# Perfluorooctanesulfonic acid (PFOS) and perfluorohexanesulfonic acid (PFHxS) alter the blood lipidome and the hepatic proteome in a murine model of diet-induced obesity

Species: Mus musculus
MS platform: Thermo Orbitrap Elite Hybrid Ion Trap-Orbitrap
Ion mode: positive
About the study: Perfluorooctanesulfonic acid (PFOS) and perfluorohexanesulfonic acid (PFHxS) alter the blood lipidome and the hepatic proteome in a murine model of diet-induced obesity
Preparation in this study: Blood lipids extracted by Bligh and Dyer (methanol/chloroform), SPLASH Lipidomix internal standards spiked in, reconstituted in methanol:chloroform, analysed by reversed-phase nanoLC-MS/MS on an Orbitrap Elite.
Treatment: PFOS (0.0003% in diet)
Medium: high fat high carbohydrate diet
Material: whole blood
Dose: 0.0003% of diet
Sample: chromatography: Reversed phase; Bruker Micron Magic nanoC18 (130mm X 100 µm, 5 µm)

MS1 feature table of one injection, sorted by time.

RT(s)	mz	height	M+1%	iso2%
2739	354.610	1.9e3	-	-
2739	533.153	1.9e3	-	-
2739	859.202	1.8e3	-	-
2739	355.352	1.8e3	-	-
2739	767.154	1.7e3	-	-
2739	1156.277	1.7e3	-	-
2739	535.006	1.6e3	-	-
2739	617.172	1.6e3	-	-
2739	909.238	1.6e3	-	-
2739	355.583	1.5e3	-	-
2747	573.146	3.3e3	-	-
2747	428.518	2.2e3	-	-
2747	663.159	2.1e3	-	-
2751	677.174	5.3e3	61	-
2751	768.135	1.9e3	-	-
2755	538.143	3.8e3	-	-
2755	384.987	2.0e3	-	-
2755	429.746	1.8e3	-	-
2759	565.565	1.6e4	39	-
2759	856.204	1.3e4	64	37
2759	1153.278	1.0e4	-	-
2759	1151.279	9.6e3	-	-
2759	692.154	7.3e3	-	-
2759	850.249	6.8e3	74	49
2759	760.583	6.6e3	50	-
2759	1077.260	5.8e3	-	-
2759	783.184	5.7e3	-	-
2759	1148.323	5.1e3	-	-
2759	370.085	5.0e3	-	-
2759	759.570	4.8e3	-	-
2759	1155.277	3.9e3	-	-
2759	508.083	3.6e3	-	-
2759	1074.304	2.8e3	-	-
2759	517.122	2.7e3	-	-
2759	493.013	2.7e3	-	-
2759	784.583	2.6e3	-	-
2759	553.016	2.4e3	-	-
2759	1301.316	2.3e3	-	-
2759	789.618	2.3e3	-	-
2759	428.720	2.2e3	-	-
2759	1003.284	2.1e3	-	-
2759	753.611	2.1e3	-	-
2759	641.087	2.1e3	-	-
2759	428.642	2.1e3	-	-
2759	694.152	2.0e3	-	-
2759	1150.322	2.0e3	-	-
2759	402.988	2.0e3	-	-
2759	908.237	2.0e3	-	-
2759	1192.300	1.9e3	-	-
2759	1338.342	1.9e3	-	-
2759	1024.235	1.5e3	-	-
2759	577.517	1.5e3	-	-
2764	565.052	7.5e3	-	-
2764	411.133	7.5e3	22	-
2764	1146.323	6.4e3	-	-
2764	580.123	6.3e3	39	-
2764	698.058	6.0e3	56	-
2764	593.596	5.1e3	-	-
2764	639.627	5.1e3	57	-
2764	634.149	4.9e3	-	-
2764	480.205	4.4e3	-	-
2764	1008.239	3.9e3	-	-
2764	528.159	3.4e3	-	-
2764	875.178	3.2e3	77	-
2764	827.191	3.2e3	56	-
2764	597.132	3.0e3	-	-
2764	582.102	3.0e3	-	-
2764	1099.254	3.0e3	-	-
2764	1072.305	2.9e3	-	-
2764	473.023	2.8e3	-	-
2764	735.571	2.7e3	-	-
2764	571.184	2.7e3	-	-
2764	420.031	2.6e3	-	-
2764	507.065	2.6e3	-	-
2764	567.049	2.5e3	-	-
2764	536.165	2.5e3	-	-
2764	421.992	2.4e3	-	-
2764	721.200	2.4e3	-	-
2764	492.035	2.4e3	-	-
2764	403.018	2.4e3	-	-
2764	1222.343	2.4e3	-	-
2764	772.078	2.2e3	-	-
2764	428.424	2.2e3	-	-
2764	487.075	2.1e3	-	-
2764	559.131	2.1e3	-	-
2764	370.355	2.0e3	-	-
2764	457.119	2.0e3	-	-
2764	715.087	1.9e3	-	-
2764	351.130	1.9e3	-	-
2764	581.084	1.9e3	-	-
2764	1229.296	1.8e3	-	-
2764	429.759	1.7e3	-	-
2764	835.238	1.5e3	-	-
2764	1129.313	1.5e3	-	-
2768	429.537	2.1e3	-	-
2768	354.745	1.6e3	-	-
2768	367.300	1.5e3	-	-
2768	932.202	1.5e3	-	-
2768	384.951	1.1e3	-	-
2776	355.339	2.9e3	-	-
